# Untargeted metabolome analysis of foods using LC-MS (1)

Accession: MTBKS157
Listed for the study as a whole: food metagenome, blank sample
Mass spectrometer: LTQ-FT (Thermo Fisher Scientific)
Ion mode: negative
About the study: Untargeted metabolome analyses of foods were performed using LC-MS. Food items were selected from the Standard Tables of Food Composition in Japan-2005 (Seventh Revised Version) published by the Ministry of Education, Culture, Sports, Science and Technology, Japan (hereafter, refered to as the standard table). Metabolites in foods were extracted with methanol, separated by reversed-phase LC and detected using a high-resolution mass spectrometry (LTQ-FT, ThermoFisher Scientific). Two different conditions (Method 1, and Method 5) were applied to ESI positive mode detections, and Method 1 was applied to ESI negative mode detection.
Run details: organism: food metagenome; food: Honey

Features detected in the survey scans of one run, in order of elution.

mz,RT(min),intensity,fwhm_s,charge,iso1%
418.890,9.28,1.6e5,7,-,-
516.891,9.49,1.9e5,23,1,31
532.868,9.53,4.2e5,23,1,20
548.846,9.53,3.6e5,21,1,9
418.890,9.53,3.5e5,21,1,4
402.913,9.53,2.9e5,23,1,5
288.934,9.53,2.7e5,25,1,10
272.957,9.53,1.6e5,21,1,5
678.800,9.53,1.4e5,19,1,16
662.823,9.53,1.4e5,21,1,30
792.778,9.53,1.3e5,19,1,39
618.852,9.53,1.0e5,21,1,42
776.801,9.53,9.2e4,21,1,49
646.846,9.53,7.3e4,21,1,36
808.755,9.53,7.0e4,19,1,18
403.914,9.53,6.1e4,23,1,14
386.936,9.53,5.6e4,23,1,34
304.912,9.56,1.6e5,27,1,4
434.868,9.56,1.5e5,25,1,7
564.823,9.56,1.0e5,21,1,10
634.829,9.56,8.8e4,21,1,28
631.248,10.15,1.6e5,19,1,21
617.233,10.19,5.5e4,19,1,25
469.199,10.23,4.8e5,17,1,17
307.149,10.23,2.9e5,19,1,10
455.184,10.23,1.4e5,19,1,14
777.349,10.23,1.3e5,15,1,27
763.334,10.23,1.3e5,15,1,27
615.301,10.27,3.8e5,12,1,22
601.286,10.27,2.3e5,15,1,23
293.133,10.27,6.5e4,17,1,11
1165.345,10.31,6.0e4,24,2,83
1084.321,10.36,1.2e5,20,2,88
1107.323,10.36,7.1e4,18,2,83
624.265,10.36,5.9e4,11,1,21
1076.349,10.36,5.3e4,15,2,82
478.163,10.36,5.2e4,16,1,21
1026.300,10.40,1.8e5,18,2,99
922.275,10.40,1.5e5,18,2,76
1003.298,10.40,1.5e5,18,2,86
864.253,10.40,1.5e5,23,2,71
945.276,10.40,1.4e5,26,2,76
841.251,10.40,1.1e5,19,2,65
980.297,10.40,4.9e4,21,2,75
516.813,10.66,6.0e4,21,-,-
600.772,10.69,1.1e5,18,-,-
752.716,10.69,6.5e4,19,-,-
836.675,10.69,6.0e4,21,-,-
768.690,10.73,1.3e5,21,1,10
684.730,10.73,1.2e5,21,1,13
852.649,10.73,9.7e4,21,-,-
668.757,10.73,5.3e4,19,-,-
938.605,10.77,6.2e4,18,-,-
854.647,10.77,5.2e4,23,-,-
952.580,10.81,1.0e5,16,1,19
448.827,10.81,8.9e4,23,-,-
936.607,10.81,7.6e4,20,-,-
1020.565,10.81,6.3e4,20,1,23
364.867,10.81,6.1e4,25,-,-
616.745,10.85,1.9e5,20,1,8
700.704,10.85,1.6e5,20,1,9
868.622,10.85,1.5e5,16,1,16
784.663,10.85,1.5e5,18,1,21
532.786,10.85,1.2e5,20,1,12
632.719,10.88,2.0e5,16,1,8
716.678,10.88,1.8e5,16,1,9
800.637,10.88,1.5e5,14,1,10
464.800,10.88,1.4e5,18,-,-
380.840,10.88,1.3e5,18,-,-
884.595,10.88,1.0e5,16,1,10
1036.538,10.88,8.5e4,16,1,18
296.880,10.88,7.8e4,21,-,-
968.555,10.88,7.3e4,16,-,-
970.553,10.88,5.4e4,16,-,-
466.798,10.88,5.3e4,16,-,-
1052.513,10.88,5.1e4,11,-,-
548.760,10.92,1.8e5,18,1,8
613.793,10.96,6.6e4,9,-,-
690.514,10.96,6.4e4,23,-,-
870.122,10.96,5.4e4,14,1,56
1203.220,11.00,1.6e5,14,1,45
786.163,11.00,1.2e5,10,1,30
1365.267,11.00,7.5e4,14,1,56
828.142,11.00,7.1e4,12,2,76
825.207,11.00,7.0e4,40,2,72
1119.263,11.04,3.5e5,12,1,39
1041.173,11.04,8.5e4,10,1,30
744.183,11.04,6.3e4,14,2,52
760.226,11.04,5.3e4,23,2,78
1197.350,11.08,2.0e6,18,1,47
1313.393,11.08,4.9e5,18,1,54
957.216,11.08,2.7e5,14,1,36
1443.351,11.08,1.8e5,16,1,65
783.228,11.08,1.3e5,16,2,53
333.057,11.08,5.0e4,31,-,-
1151.349,11.12,3.8e5,16,1,49
989.301,11.12,3.7e5,22,1,45
1281.308,11.12,2.3e5,16,1,47
873.256,11.16,2.3e6,15,1,30
1359.396,11.16,7.3e5,20,1,57
